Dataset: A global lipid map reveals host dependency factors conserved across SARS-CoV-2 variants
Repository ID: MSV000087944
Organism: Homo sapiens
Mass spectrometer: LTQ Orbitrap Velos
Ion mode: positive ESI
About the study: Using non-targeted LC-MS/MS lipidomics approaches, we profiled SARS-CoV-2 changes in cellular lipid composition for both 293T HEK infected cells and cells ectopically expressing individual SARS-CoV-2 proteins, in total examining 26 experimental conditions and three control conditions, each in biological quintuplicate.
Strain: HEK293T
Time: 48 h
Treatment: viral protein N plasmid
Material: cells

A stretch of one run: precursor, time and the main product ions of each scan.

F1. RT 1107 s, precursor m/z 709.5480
strong (>30%): 186.0780 185.0772 184.0736
weak (<5%): 187.0817

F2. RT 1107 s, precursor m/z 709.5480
strong (>30%): 186.0566 185.0115 184.0178
medium (5-30%): 650.6323 187.0833

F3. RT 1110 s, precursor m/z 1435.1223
strong (>30%): 915.6841 732.5612 703.5854
medium (5-30%): 914.7704 746.5993

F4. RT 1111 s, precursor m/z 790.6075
strong (>30%): 732.5409 649.5141 605.5515
medium (5-30%): 591.5884 184.0204
weak (<5%): 604.6320

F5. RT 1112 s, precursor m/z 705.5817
strong (>30%): 184.0736
medium (5-30%): 186.0781 185.0772

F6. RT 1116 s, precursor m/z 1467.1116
strong (>30%): 735.6236 734.6342 733.6504 732.6283
medium (5-30%): 1408.1703 917.6274 916.8208 749.6593 748.6411 747.6443 746.5809

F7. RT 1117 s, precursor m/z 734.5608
strong (>30%): 184.0594
medium (5-30%): 186.0756 185.0789

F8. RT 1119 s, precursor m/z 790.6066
strong (>30%): 732.5200 184.0237
medium (5-30%): 649.6364 628.5227 605.5751 591.6436 524.4595

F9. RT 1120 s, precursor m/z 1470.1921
strong (>30%): 916.5992 915.5450 739.6294 738.5959 733.5712 732.5831
medium (5-30%): 747.5968 746.5087
weak (<5%): 752.6357

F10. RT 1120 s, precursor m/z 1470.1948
strong (>30%): 915.5303 738.5828 732.5010
medium (5-30%): 746.5852

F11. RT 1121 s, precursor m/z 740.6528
strong (>30%): 184.0737
medium (5-30%): 186.0780 185.0773

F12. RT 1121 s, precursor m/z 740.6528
strong (>30%): 184.0518
medium (5-30%): 722.5659 599.5550 186.0633 185.0320

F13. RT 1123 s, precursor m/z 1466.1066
strong (>30%): 734.5707 733.5387 732.4892
medium (5-30%): 1406.8773 748.6450 747.6318 746.6711
weak (<5%): 917.7405 916.6548 915.4760

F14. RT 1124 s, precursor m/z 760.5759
strong (>30%): 184.0736
medium (5-30%): 701.5565 577.5640 186.0780 185.0772

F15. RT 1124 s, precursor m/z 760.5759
strong (>30%): 701.5960 184.0300
medium (5-30%): 700.7781 185.0228
weak (<5%): 577.5944 186.0913

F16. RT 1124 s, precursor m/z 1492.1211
strong (>30%): 760.6282 759.6205 758.5624 734.5867 733.5989 732.5972
medium (5-30%): 1433.2418 1125.8632 942.6587 774.7511 773.7316 772.6044 748.5747 747.7880 746.6725
weak (<5%): 941.5753 754.6078

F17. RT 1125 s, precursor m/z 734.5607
strong (>30%): 184.0754
medium (5-30%): 186.0569 185.0709

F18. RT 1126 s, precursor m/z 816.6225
strong (>30%): 758.6768
medium (5-30%): 758.0511 675.6567 631.5181

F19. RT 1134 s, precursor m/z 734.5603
strong (>30%): 184.0254
medium (5-30%): 482.4234 186.0428 185.0479

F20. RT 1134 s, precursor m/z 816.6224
strong (>30%): 758.5903
medium (5-30%): 757.6710 756.5410 675.4928 631.7264

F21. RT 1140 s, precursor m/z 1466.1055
strong (>30%): 734.6698 733.6818 732.6570
medium (5-30%): 1407.1547 748.6636 747.6111 746.6959
weak (<5%): 917.8337 916.7151

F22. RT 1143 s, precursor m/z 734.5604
strong (>30%): 184.0616
medium (5-30%): 186.0559 185.0645

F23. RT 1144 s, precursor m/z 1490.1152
strong (>30%): 758.5951 732.5852
medium (5-30%): 941.7693 915.5219 772.6852 746.6492
weak (<5%): 1431.2850

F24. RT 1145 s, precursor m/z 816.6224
strong (>30%): 758.5436
medium (5-30%): 756.6051 734.5648 675.6827 631.7079
weak (<5%): 798.8182 630.6238

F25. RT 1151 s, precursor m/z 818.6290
strong (>30%): 760.6589 759.5729 633.6406
medium (5-30%): 802.3633 780.5734 775.4907 758.7343 717.7111 677.6363 635.5668 632.4778 631.6214 605.6155 184.0656
weak (<5%): 800.5662 781.4560 761.5350 676.8378 531.0924

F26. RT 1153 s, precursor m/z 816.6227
strong (>30%): 758.5958 631.6397
medium (5-30%): 675.6464

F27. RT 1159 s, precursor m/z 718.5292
strong (>30%): 577.5450
medium (5-30%): 576.6503 575.5542

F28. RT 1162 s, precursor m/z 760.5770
strong (>30%): 184.0405
medium (5-30%): 760.5699 186.0784 185.0638

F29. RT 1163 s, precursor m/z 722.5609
strong (>30%): 184.0737
medium (5-30%): 722.5568 186.0780 185.0773

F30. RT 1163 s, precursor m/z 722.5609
strong (>30%): 185.0518 184.0251
medium (5-30%): 598.6219 186.0774

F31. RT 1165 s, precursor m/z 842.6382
strong (>30%): 784.5983 783.5903 701.6104
medium (5-30%): 782.5677 760.6194 659.4545 657.5717 586.3467 478.5255 464.3718
weak (<5%): 824.7177 600.3467 558.3212

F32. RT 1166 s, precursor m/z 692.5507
strong (>30%): 184.0736
medium (5-30%): 186.0780 185.0772

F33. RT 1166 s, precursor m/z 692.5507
strong (>30%): 184.0161
medium (5-30%): 186.0195 185.0012
weak (<5%): 451.3085

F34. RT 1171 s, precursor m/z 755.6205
strong (>30%): 184.0074
medium (5-30%): 696.4966 695.4632 572.5544 186.0380 185.0373

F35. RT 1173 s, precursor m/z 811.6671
strong (>30%): 811.6566 753.6470
medium (5-30%): 714.6765 605.7994 528.3367 208.0825 184.0251
weak (<5%): 529.2786 506.4022 186.1389

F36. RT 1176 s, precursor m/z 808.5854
strong (>30%): 748.5507 184.0202
medium (5-30%): 749.5250 747.6358 625.5979 624.4922

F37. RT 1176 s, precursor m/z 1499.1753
strong (>30%): 753.6422 746.6129
medium (5-30%): 1440.2975 936.7225 929.5420 767.6681 760.6129 752.8281 745.9969

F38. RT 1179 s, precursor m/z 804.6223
strong (>30%): 746.6140 605.5227
medium (5-30%): 745.3442 663.5196 631.5659 619.7517

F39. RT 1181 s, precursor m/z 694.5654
strong (>30%): 184.0736
medium (5-30%): 186.0779 185.0771

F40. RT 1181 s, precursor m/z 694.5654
strong (>30%): 185.0505 184.0630
medium (5-30%): 186.0753

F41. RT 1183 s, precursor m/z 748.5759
strong (>30%): 184.0736
medium (5-30%): 186.0780 185.0771

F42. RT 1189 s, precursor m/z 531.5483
strong (>30%): 271.3130
medium (5-30%): 289.3232 259.3118
weak (<5%): 105.0003

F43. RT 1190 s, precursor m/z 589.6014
strong (>30%): 531.6503 513.6043
medium (5-30%): 532.5262 531.0059 476.5550 387.3472 314.2227 292.0795 237.1183 217.9865 152.9097 121.1249
weak (<5%): 526.3361 221.2526

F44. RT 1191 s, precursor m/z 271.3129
strong (>30%): 228.2473 149.1888 82.0425
medium (5-30%): 254.2851 230.0455 189.1536 135.0593 131.0680 109.1210 93.0505 78.9434 66.9621

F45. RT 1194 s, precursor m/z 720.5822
strong (>30%): 184.0738
medium (5-30%): 186.0782 185.0774

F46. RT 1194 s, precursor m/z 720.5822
strong (>30%): 185.0704 184.0686
medium (5-30%): 186.0902

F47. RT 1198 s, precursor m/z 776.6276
strong (>30%): 392.2896 391.2942 390.2529 386.2610
medium (5-30%): 758.5397 635.4910 387.2663 385.2921
weak (<5%): 733.5358 717.5206

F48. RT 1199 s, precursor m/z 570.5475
strong (>30%): 272.2949 225.1676
medium (5-30%): 328.3432 271.3191 254.2493 137.1144 135.0516
weak (<5%): 149.1168 121.0760

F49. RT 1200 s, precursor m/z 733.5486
strong (>30%): 592.5303 570.5484 164.0087 120.9663
medium (5-30%): 733.5505 690.5073 448.2826 184.0737 145.9980

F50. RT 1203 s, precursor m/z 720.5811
strong (>30%): 184.0737
medium (5-30%): 186.0781 185.0773

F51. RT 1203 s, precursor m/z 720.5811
strong (>30%): 185.0484 184.0463
medium (5-30%): 186.0376

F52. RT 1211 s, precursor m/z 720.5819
strong (>30%): 184.0736
medium (5-30%): 186.0780 185.0772

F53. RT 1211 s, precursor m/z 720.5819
strong (>30%): 185.0481 184.0330
medium (5-30%): 186.0424

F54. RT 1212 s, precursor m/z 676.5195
strong (>30%): 313.2650 312.2623 311.2588
medium (5-30%): 535.5105 366.2677 365.2658 364.2621 267.2879 266.2870
weak (<5%): 97.1018

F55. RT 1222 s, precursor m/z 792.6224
strong (>30%): 184.0737
medium (5-30%): 651.5337 262.2534 104.1071
weak (<5%): 146.9832

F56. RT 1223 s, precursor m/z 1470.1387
strong (>30%): 736.5997 735.5974 734.6323
medium (5-30%): 918.7583 750.6843 749.6128 748.6220 733.9948
weak (<5%): 1411.2606 919.6786 917.6379

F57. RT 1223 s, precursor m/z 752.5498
strong (>30%): 734.6213 391.3564 389.3660 388.3619 366.3143 365.3188 364.3536
medium (5-30%): 709.4689 693.6173 611.6667 392.3438 390.3534 387.3438 363.4279 362.3555 361.3015
weak (<5%): 267.3354

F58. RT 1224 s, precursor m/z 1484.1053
strong (>30%): 1117.6967 1117.0171 890.4460 842.3491 766.6744 756.7815 749.6481 747.3165 740.7321 736.7938
medium (5-30%): 1476.4434 1029.0991 871.4515 780.7405 761.7462 760.6445 758.9158 735.5798 734.7114 719.6433 478.4888
weak (<5%): 737.5197

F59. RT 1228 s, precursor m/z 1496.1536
strong (>30%): 762.6334 761.6494 760.6733 736.6309 735.6343 734.6140
medium (5-30%): 1437.1542 945.6630 918.8026 776.6962 775.6465 774.7117 750.6491 749.6759 748.6398
weak (<5%): 919.7677

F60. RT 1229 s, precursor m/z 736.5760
strong (>30%): 184.0736
medium (5-30%): 186.0780 185.0772

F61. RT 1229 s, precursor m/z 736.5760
strong (>30%): 184.0693
medium (5-30%): 186.0555 185.0677

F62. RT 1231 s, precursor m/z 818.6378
strong (>30%): 760.6118 184.0165
medium (5-30%): 759.7807 677.5598 578.4894

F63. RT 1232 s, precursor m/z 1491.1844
strong (>30%): 943.5817 760.5603 731.5925
medium (5-30%): 774.6017 730.7173
